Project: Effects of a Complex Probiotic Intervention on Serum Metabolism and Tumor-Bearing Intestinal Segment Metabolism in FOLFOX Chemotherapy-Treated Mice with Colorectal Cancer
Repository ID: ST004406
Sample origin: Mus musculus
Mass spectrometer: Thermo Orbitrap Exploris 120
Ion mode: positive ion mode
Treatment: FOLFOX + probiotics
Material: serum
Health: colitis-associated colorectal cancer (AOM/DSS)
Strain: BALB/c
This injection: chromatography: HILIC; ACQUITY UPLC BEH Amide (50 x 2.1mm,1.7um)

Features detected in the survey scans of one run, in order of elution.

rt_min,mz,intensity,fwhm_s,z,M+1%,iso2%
1.62,426.321,1.1e5,4,-,-,-
1.63,1114.087,1.8e5,26,-,-,-
1.63,908.745,1.5e5,4,-,-,-
1.63,87.183,1.3e5,7,-,-,-
1.63,311.548,1.3e5,5,-,-,-
1.63,712.570,1.2e5,7,-,-,-
1.64,78.287,2.9e6,3,-,-,-
1.64,176.128,1.2e6,3,-,-,-
1.64,130.065,9.3e5,4,-,-,-
1.64,312.130,2.2e5,5,-,-,-
1.64,830.683,1.9e5,5,-,-,-
1.64,330.246,1.7e5,8,-,-,-
1.64,387.330,1.5e5,7,-,-,-
1.65,77.951,7.6e5,3,-,-,-
1.65,980.745,1.7e5,8,-,-,-
1.65,876.571,1.4e5,7,-,-,-
1.65,449.048,1.4e5,5,-,-,-
1.65,769.620,1.3e5,6,-,-,-
1.65,131.081,1.2e5,7,-,-,-
1.66,81.066,1.9e6,3,-,-,-
1.66,729.523,2.6e5,3,-,-,-
1.66,88.112,1.8e5,9,-,-,-
1.66,180.088,1.3e5,4,-,-,-
1.66,179.035,9.2e4,6,-,-,-
1.68,126.022,2.4e6,2,-,-,-
1.68,168.032,2.0e6,2,-,-,-
1.68,704.643,7.6e5,2,-,-,-
1.68,130.050,4.1e5,8,-,-,-
1.68,114.055,2.4e5,9,-,-,-
1.69,264.108,1.5e6,3,-,-,-
1.69,100.039,8.0e5,38,-,-,-
1.69,128.070,4.6e5,23,-,-,-
1.69,112.050,4.4e5,5,-,-,-
1.69,118.032,3.2e5,13,-,-,-
1.70,81.178,2.5e6,4,-,-,-
1.70,678.561,2.2e6,5,-,-,-
1.70,298.114,2.1e6,4,-,-,-
1.70,536.406,1.7e6,3,-,-,-
1.70,751.577,1.4e6,3,-,-,-
1.70,80.842,1.2e6,3,-,-,-
1.70,783.569,9.4e5,12,-,-,-
1.70,526.430,6.7e5,9,-,-,-
1.70,83.957,5.9e5,3,-,-,-
1.71,739.512,3.3e6,6,1,47,-
1.71,81.402,3.1e6,4,-,-,-
1.71,703.078,1.7e6,5,-,-,-
1.71,807.569,1.7e6,10,-,-,-
1.71,769.561,1.5e6,3,-,-,-
1.71,835.604,1.5e6,5,-,-,-
1.71,767.541,1.3e6,2,-,-,-
1.71,789.623,1.3e6,5,-,-,-
1.71,699.541,1.3e6,7,1,63,-
1.71,80.618,1.2e6,6,-,-,-
1.71,649.525,1.1e6,5,-,-,-
1.71,81.513,7.0e5,3,-,-,-
1.71,392.279,5.9e5,8,-,-,-
1.71,358.295,5.7e5,5,-,-,-
1.71,176.142,3.7e5,5,-,-,-
1.73,1073.832,1.5e6,5,2,124,-
1.73,1085.331,9.4e5,3,-,-,-
1.73,79.733,9.3e5,5,-,-,-
1.73,185.077,9.2e5,11,-,-,-
1.73,713.557,8.8e5,6,-,-,-
1.73,126.066,8.7e5,7,-,-,-
1.73,781.549,6.8e5,5,-,-,-
1.73,597.346,5.9e5,4,-,-,-
1.73,80.729,5.2e5,5,-,-,-
1.73,175.392,5.1e5,6,-,-,-
1.73,761.524,4.8e5,5,-,-,-
1.73,761.627,4.4e5,5,-,-,-
1.73,79.844,4.0e5,3,-,-,-
1.74,1065.851,3.0e6,4,2,82,-
1.74,810.602,2.5e6,10,1,50,-
1.74,76.730,2.1e6,4,-,-,-
1.74,782.567,2.0e6,11,-,-,-
1.74,78.510,1.8e6,6,-,-,-
1.74,714.563,1.7e6,5,-,-,-
1.74,176.018,1.6e6,5,-,-,-
1.74,721.541,1.3e6,5,2,74,-
1.74,762.589,1.3e6,7,-,-,-
1.74,788.670,1.1e6,5,-,-,-
1.74,371.264,1.0e6,6,2,59,-
1.74,175.891,7.7e5,7,-,-,-
1.74,735.569,6.7e5,9,-,-,-
1.74,75.172,6.6e5,3,-,-,-
1.74,176.146,6.5e5,7,-,-,-
1.74,174.102,5.7e5,5,-,-,-
1.74,414.321,4.8e5,5,-,-,-
1.75,704.682,3.2e6,6,-,-,-
1.75,572.373,3.1e6,7,1,37,-
1.75,175.896,1.5e6,7,-,-,-
1.75,843.663,1.3e6,5,-,-,-
1.75,1064.844,7.7e5,5,2,134,-
1.75,610.185,6.5e5,11,-,-,-
1.75,356.280,5.4e5,7,-,-,-
1.75,175.641,4.8e5,4,-,-,-
1.75,157.638,4.1e5,4,-,-,-
1.76,182.048,3.2e6,3,-,-,-
1.76,687.543,2.6e6,6,1,30,-
1.76,596.345,1.2e6,6,-,-,-
